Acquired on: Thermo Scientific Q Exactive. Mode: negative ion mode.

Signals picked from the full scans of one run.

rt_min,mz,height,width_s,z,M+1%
1.15,436.272,1.4e5,5,-,-
1.15,803.495,1.3e5,2,-,-
1.15,421.226,1.1e5,4,-,-
1.16,528.070,3.9e5,5,-,-
1.16,376.074,3.7e5,6,-,-
1.16,357.014,2.8e5,4,-,-
1.16,436.291,1.9e5,3,-,-
1.16,491.358,1.8e5,4,-,-
1.16,417.050,1.8e5,5,-,-
1.16,449.097,1.8e5,4,-,-
1.16,431.032,1.7e5,5,-,-
1.16,216.880,1.7e5,6,-,-
1.16,215.015,1.7e5,10,-,-
1.16,465.074,1.5e5,3,-,-
1.16,459.202,1.4e5,3,-,-
1.16,390.075,1.3e5,5,-,-
1.16,267.090,1.3e5,9,-,-
1.16,183.984,1.2e5,8,-,-
1.16,451.306,1.2e5,4,-,-
1.16,282.995,1.1e5,6,-,-
1.16,435.009,1.1e5,2,-,-
1.16,404.150,1.1e5,4,-,-
1.16,530.067,1.0e5,4,-,-
1.17,433.011,4.4e5,4,-,-
1.17,259.064,3.3e5,5,-,-
1.17,466.302,2.6e5,3,-,-
1.17,300.080,2.5e5,5,-,-
1.17,375.079,2.1e5,3,-,-
1.17,124.984,2.0e5,8,-,-
1.17,449.043,1.9e5,5,-,-
1.17,451.023,1.8e5,3,-,-
1.17,514.018,1.8e5,4,-,-
1.17,449.173,1.7e5,4,-,-
1.17,101.981,1.5e5,10,-,-
1.17,391.074,1.5e5,5,-,-
1.17,406.244,1.4e5,3,-,-
1.17,243.069,1.3e5,3,-,-
1.17,350.125,1.0e5,2,-,-
1.17,353.200,8.3e4,3,-,-
1.17,75.145,7.2e4,2,-,-
1.18,445.199,2.9e5,4,-,-
1.18,249.149,2.2e5,6,-,-
1.18,302.055,2.2e5,4,-,-
1.18,316.057,2.0e5,4,-,-
1.18,317.054,1.5e5,5,-,-
1.18,294.982,1.1e5,2,-,-
1.18,405.286,1.0e5,4,-,-
1.19,365.342,3.6e5,4,-,-
1.19,313.119,2.9e5,5,-,-
1.19,448.174,1.8e5,3,-,-
1.19,358.993,1.5e5,6,-,-
1.19,252.930,1.1e5,8,-,-
1.20,239.179,2.6e5,6,-,-
1.20,377.004,2.5e5,5,-,-
1.20,378.054,2.4e5,4,-,-
1.20,238.942,2.2e5,7,-,-
1.20,165.020,1.3e5,13,-,-
1.20,357.280,1.1e5,3,-,-
1.20,355.264,1.1e5,2,-,-
1.20,148.970,7.8e4,3,-,-
1.20,311.295,2.6e5,3,-,-
1.20,439.999,2.5e5,3,-,-
1.20,273.127,2.2e5,3,-,-
1.20,402.020,2.1e5,3,-,-
1.20,297.280,1.9e5,3,-,-
1.20,295.264,1.4e5,2,-,-
1.20,247.892,1.2e5,3,-,-
1.20,217.976,1.2e5,3,-,-
1.20,218.986,1.1e5,3,-,-
1.20,362.162,8.5e4,3,-,-
1.20,337.311,7.8e4,2,-,-
1.21,301.006,3.4e5,6,-,-
1.21,365.267,3.0e5,3,-,-
1.21,483.169,2.2e5,3,-,-
1.21,633.510,2.1e5,2,-,-
1.21,345.282,1.6e5,2,-,-
1.21,158.061,1.5e5,3,-,-
1.21,209.085,1.3e5,2,-,-
1.21,202.051,1.3e5,3,-,-
1.21,107.036,9.5e4,30,-,-
1.21,165.056,7.5e4,5,-,-
1.22,337.236,3.7e5,2,-,-
1.22,242.038,3.6e5,3,-,-
1.22,341.270,2.7e5,3,-,-
1.22,135.045,2.7e5,3,-,-
1.22,317.037,2.3e5,2,-,-
1.22,267.233,2.1e5,3,-,-
1.22,304.034,1.8e5,3,-,-
1.22,243.035,1.5e5,2,-,-
1.23,361.182,3.0e5,2,-,-
1.23,322.185,2.6e5,2,-,-
1.23,187.007,2.0e5,3,-,-
1.23,226.007,1.6e5,9,-,-
1.23,142.051,6.7e4,17,-,-
1.23,103.957,6.3e4,6,-,-
1.23,111.045,6.0e4,19,-,-
1.24,578.346,4.4e5,3,1,29
1.24,211.097,4.4e5,3,-,-
1.24,291.164,4.3e5,2,-,-
1.24,159.066,4.1e5,5,-,-
1.24,311.223,4.1e5,2,-,-
1.24,299.259,4.0e5,2,-,-
1.24,224.166,3.7e5,2,-,-
1.24,295.609,3.5e5,2,-,-
1.24,313.238,3.3e5,2,-,-
1.24,282.153,3.1e5,2,-,-
1.24,213.150,2.9e5,3,-,-
1.24,195.139,2.9e5,2,-,-
1.24,183.004,2.8e5,9,-,-
1.24,288.619,2.7e5,2,-,-
1.24,580.362,2.5e5,3,-,-
1.24,307.195,2.2e5,2,-,-
1.24,157.871,2.1e5,3,-,-
1.24,285.207,2.1e5,2,-,-
1.24,555.273,2.0e5,2,-,-
1.24,243.160,2.0e5,3,-,-
1.24,287.612,2.0e5,2,-,-
1.24,480.309,2.0e5,2,-,-
1.24,619.289,2.0e5,2,-,-
1.24,209.155,1.9e5,2,-,-
1.24,329.233,1.8e5,3,-,-
1.24,227.165,1.8e5,5,-,-
1.24,356.171,1.8e5,3,-,-
1.24,314.975,1.8e5,3,-,-
1.24,259.118,1.8e5,4,-,-
1.24,452.278,1.7e5,2,-,-
1.24,187.097,1.7e5,7,-,-
1.24,210.150,1.7e5,2,-,-
1.24,215.129,1.6e5,3,-,-
1.24,273.134,1.5e5,3,-,-
1.24,215.165,1.5e5,2,-,-
1.24,309.173,1.5e5,7,-,-
1.24,257.176,1.5e5,2,-,-
1.24,187.134,1.5e5,2,-,-
1.24,257.139,1.5e5,2,-,-
1.24,277.144,1.4e5,5,-,-
1.24,201.113,1.4e5,6,-,-
1.24,524.278,1.3e5,2,-,-
1.24,229.144,1.3e5,3,-,-
1.24,227.129,1.2e5,4,-,-
1.24,127.015,1.1e5,32,-,-
1.24,201.150,1.1e5,2,-,-
1.24,163.076,9.3e4,7,-,-
1.24,84.028,9.1e4,10,-,-
1.24,179.071,7.2e4,5,-,-
1.24,197.020,6.2e4,10,-,-
1.24,139.051,6.2e4,12,-,-
1.25,228.160,4.4e5,5,-,-
1.25,450.175,3.5e5,2,-,-
1.25,512.268,3.4e5,2,1,34
1.25,158.939,2.3e5,4,-,-
1.25,214.145,1.7e5,4,-,-
1.25,333.091,1.7e5,3,-,-
1.25,159.869,1.6e5,2,-,-
1.25,215.092,1.6e5,4,-,-
1.25,305.172,1.4e5,3,-,-
1.25,183.066,1.2e5,3,-,-
1.25,201.077,1.1e5,6,-,-
1.25,133.051,1.1e5,5,-,-
1.25,147.066,1.0e5,5,-,-
1.25,213.113,8.3e4,4,-,-
1.25,162.982,8.1e4,3,-,-
1.25,243.992,7.7e4,3,-,-
1.26,181.917,2.7e5,4,-,-
1.26,118.904,1.1e5,6,-,-
1.26,98.967,9.8e4,14,-,-
1.26,470.183,9.6e4,4,-,-
1.26,118.030,9.2e4,21,-,-
1.26,179.878,9.1e4,3,-,-
1.26,164.035,7.4e4,9,-,-
1.26,240.968,7.0e4,15,-,-
1.26,158.082,6.5e4,28,-,-
1.26,127.076,6.4e4,7,-,-
1.26,88.040,5.9e4,20,-,-
1.27,235.979,3.4e5,19,1,20
1.27,140.964,3.0e5,5,-,-
1.27,141.071,2.9e5,4,-,-
1.27,122.025,2.0e5,16,-,-
1.27,134.895,1.2e5,5,-,-
1.27,237.971,9.9e4,8,-,-
1.27,156.998,8.7e4,15,-,-
1.27,110.025,7.9e4,31,-,-
1.27,139.015,7.3e4,24,-,-
1.28,96.970,4.1e5,11,-,-
1.28,182.874,2.5e5,6,-,-
1.28,313.946,1.7e5,9,-,-
1.28,318.974,1.4e5,22,-,-
1.28,179.880,1.2e5,4,-,-
1.28,312.945,1.1e5,10,-,-
1.28,116.907,1.1e5,13,-,-
1.28,186.113,7.1e4,19,-,-
1.28,156.005,6.5e4,12,-,-
1.28,322.967,6.1e4,22,-,-
1.28,191.056,5.3e4,31,-,-
1.29,299.006,3.0e5,9,-,-
1.29,202.026,1.2e5,13,-,-
1.29,305.023,7.5e4,18,-,-
1.29,155.046,6.9e4,22,-,-
1.29,147.905,6.5e4,8,-,-
1.29,130.059,6.1e4,29,-,-
1.29,171.020,6.1e4,11,-,-
1.29,172.098,5.2e4,27,-,-
1.29,140.035,4.4e4,36,-,-
1.29,352.945,4.3e4,19,-,-
1.30,116.935,2.3e5,8,-,-
1.30,150.902,1.9e5,5,-,-
1.30,220.996,1.4e5,10,-,-
1.30,157.901,1.3e5,19,-,-
1.30,272.935,1.1e5,8,-,-
1.30,76.012,9.8e4,25,-,-
1.30,381.009,9.2e4,21,-,-
1.30,158.989,9.2e4,27,-,-
1.30,270.942,7.6e4,27,-,-
1.30,149.047,6.5e4,24,-,-
1.30,192.965,6.1e4,27,-,-
1.30,106.024,5.9e4,15,-,-
1.30,396.949,5.7e4,8,-,-
1.30,162.020,5.1e4,25,-,-
1.30,168.103,5.1e4,27,-,-
1.30,221.066,4.7e4,19,-,-
1.30,114.056,4.6e4,21,-,-
1.30,181.878,4.5e4,3,-,-
1.30,126.031,4.2e4,30,-,-
1.31,141.070,3.5e5,8,-,-
1.31,174.986,3.1e5,19,-,-
1.31,398.982,1.7e5,24,-,-
1.31,188.073,1.4e5,27,-,-
1.31,235.974,1.2e5,21,-,-
1.31,233.937,9.0e4,8,-,-
1.31,147.908,8.3e4,4,-,-
1.31,338.998,7.9e4,20,-,-
1.31,112.015,7.8e4,18,-,-
1.31,106.986,7.5e4,23,-,-
1.31,74.024,6.8e4,19,-,-
1.31,235.953,6.8e4,11,-,-
1.31,105.019,5.3e4,22,-,-
1.31,206.067,4.6e4,12,-,-
1.31,374.992,4.6e4,6,-,-
1.32,140.963,3.6e5,9,-,-
1.32,143.915,1.7e5,24,-,-
1.32,99.926,1.5e5,24,-,-
1.32,311.946,1.0e5,8,-,-
1.32,123.009,8.4e4,16,-,-
1.32,392.965,7.0e4,13,-,-
1.32,200.023,6.9e4,17,-,-
1.32,480.984,6.0e4,25,-,-
1.32,133.997,5.9e4,11,-,-
1.32,161.036,5.5e4,19,-,-
1.32,176.058,4.5e4,20,-,-
1.33,316.979,3.5e5,26,-,-
1.33,118.993,2.0e5,12,-,-
1.33,156.001,1.3e5,30,-,-
1.33,146.046,9.5e4,27,-,-
1.33,178.072,7.7e4,18,-,-
1.33,283.028,6.7e4,19,-,-
1.33,151.051,5.7e4,18,-,-
1.33,400.977,5.3e4,26,-,-
1.33,74.988,5.1e4,16,-,-
1.33,199.881,4.7e4,16,-,-
1.34,144.066,9.7e4,29,-,-
1.34,90.971,7.3e4,13,-,-
1.34,105.954,5.9e4,11,-,-
1.34,188.033,5.1e4,37,-,-
1.34,152.046,5.0e4,25,-,-
1.34,106.025,4.7e4,5,-,-
1.35,194.988,4.3e4,17,-,-
1.35,474.967,4.3e4,3,-,-
1.36,187.077,4.5e4,15,-,-
1.37,232.975,7.9e4,21,-,-
1.38,119.077,1.8e5,6,-,-
1.38,274.968,4.7e4,27,-,-
1.38,119.025,4.3e4,26,-,-
1.39,136.863,6.0e4,4,-,-
1.42,140.964,2.1e5,8,-,-
1.43,224.803,1.1e5,18,-,-
1.43,226.801,4.5e4,14,-,-
1.44,119.077,2.2e5,3,-,-
1.44,134.097,6.1e4,19,-,-
1.44,401.956,5.1e4,27,-,-
1.44,75.029,5.1e4,24,-,-
1.45,137.905,6.0e4,20,-,-
1.45,136.863,4.6e4,9,-,-
1.46,237.950,1.1e5,37,-,-
1.47,219.977,1.0e5,25,-,-
1.47,183.898,6.2e4,22,-,-
1.47,301.980,4.9e4,24,-,-
1.48,169.017,7.7e4,22,-,-
1.50,105.960,2.3e5,22,-,-
1.51,118.993,2.1e5,2,-,-
1.51,203.884,1.1e5,15,-,-
1.51,175.881,7.7e4,15,-,-
1.51,95.952,6.5e4,18,-,-
1.51,239.032,6.5e4,19,-,-
1.51,88.999,5.6e4,14,-,-
1.51,239.946,5.1e4,34,-,-
1.51,177.967,5.0e4,31,-,-
1.52,172.040,1.4e5,11,-,-
1.52,112.947,6.0e4,14,-,-
1.52,109.942,4.8e4,12,-,-
1.52,133.997,4.7e4,17,-,-
1.53,173.886,1.6e5,16,-,-
1.53,159.056,1.4e5,19,-,-
1.53,234.855,5.8e4,5,-,-
1.53,158.913,4.6e4,9,-,-
1.54,349.895,1.1e5,4,-,-
1.54,246.007,1.0e5,14,-,-
1.54,189.008,9.9e4,17,-,-
1.54,263.012,8.6e4,27,-,-
1.54,233.897,6.0e4,11,-,-
1.54,204.066,6.0e4,12,-,-
1.54,259.970,4.9e4,26,-,-
1.55,119.077,2.0e5,4,-,-
1.55,182.046,9.7e4,15,-,-
1.55,167.020,9.6e4,20,-,-
1.55,188.939,7.0e4,29,-,-
1.55,119.976,5.8e4,18,-,-
1.55,82.954,5.5e4,23,-,-
1.55,227.041,5.5e4,20,-,-
1.55,202.091,4.7e4,4,-,-
1.55,146.997,4.3e4,20,-,-
1.55,316.739,4.2e4,10,-,-
1.56,73.970,1.6e5,31,-,-
1.56,146.032,1.1e5,9,-,-
1.56,127.981,5.9e4,13,-,-
1.56,211.882,4.6e4,11,-,-
1.57,188.905,1.6e5,17,-,-
1.57,160.914,6.0e4,14,-,-
1.57,228.932,5.8e4,28,-,-
1.57,205.879,4.4e4,15,-,-
1.58,171.012,8.7e4,14,-,-
1.59,111.947,3.1e5,32,-,-
1.59,96.960,4.7e4,20,-,-
1.61,79.957,3.6e5,31,-,-
1.62,83.036,3.7e5,10,-,-
1.62,119.077,2.0e5,6,-,-
1.62,187.935,7.2e4,5,-,-
1.62,157.872,4.8e4,5,-,-
1.62,143.057,4.7e4,7,-,-
1.63,123.989,3.8e5,31,1,6
1.63,121.039,2.6e5,39,-,-
1.63,118.993,2.1e5,8,-,-
1.63,92.011,1.1e5,25,-,-
1.64,96.020,8.6e4,24,-,-
1.65,122.025,1.4e5,22,-,-
1.65,248.973,1.2e5,33,-,-
1.65,176.817,8.1e4,15,-,-
1.65,105.019,5.3e4,5,-,-
1.65,155.963,4.5e4,8,-,-
1.66,125.899,1.1e5,9,-,-
1.66,133.992,9.3e4,12,-,-
1.66,225.994,9.3e4,29,-,-
1.66,196.910,8.7e4,17,-,-
1.66,319.953,8.5e4,31,-,-
1.66,128.933,5.9e4,21,-,-
1.67,140.919,1.6e5,14,-,-
1.67,142.917,1.6e5,14,-,-
1.67,125.900,1.4e5,9,-,-
1.67,88.999,1.2e5,20,-,-
1.67,206.942,9.5e4,54,-,-
1.67,147.946,9.3e4,11,-,-
1.67,159.030,5.3e4,13,-,-
1.68,123.902,3.1e5,10,-,-
1.68,129.005,2.2e5,26,-,-
1.68,162.960,8.6e4,31,-,-
1.68,149.945,5.0e4,11,-,-
1.68,178.815,1.1e5,11,-,-
1.68,249.955,9.9e4,27,-,-
1.68,85.004,6.6e4,20,-,-
1.68,127.897,4.3e4,10,-,-
1.70,88.015,2.9e5,23,-,-
1.70,105.019,4.4e4,8,-,-
1.71,207.945,1.3e5,24,-,-
1.72,183.984,8.0e4,13,-,-
1.72,145.971,6.6e4,27,-,-
1.72,292.923,5.0e4,20,-,-
1.73,86.997,2.0e5,28,-,-
1.73,119.947,1.0e5,35,-,-
1.74,115.921,1.4e5,15,-,-
1.74,101.981,1.3e5,15,-,-
1.74,222.952,5.0e4,27,-,-
1.75,130.944,7.8e4,15,-,-
1.76,186.958,9.1e4,12,-,-
1.76,93.021,7.8e4,30,-,-
1.76,160.935,6.6e4,21,-,-
1.77,252.930,1.3e5,15,-,-
1.78,271.936,5.8e4,11,-,-
1.79,85.974,1.8e5,15,-,-
1.79,119.008,7.7e4,74,-,-
1.81,86.025,1.5e5,12,-,-
1.82,216.880,2.7e5,11,-,-
1.82,70.004,1.2e5,28,-,-
1.82,623.573,9.2e4,9,1,40
1.82,180.941,6.9e4,12,-,-
1.82,401.899,6.4e4,8,-,-
1.82,260.830,6.3e4,10,-,-
1.82,140.025,4.9e4,33,-,-
1.83,417.322,2.8e5,11,-,-
1.83,303.233,2.0e5,10,1,23
1.83,240.925,1.5e5,11,-,-
1.83,182.138,1.0e5,13,-,-
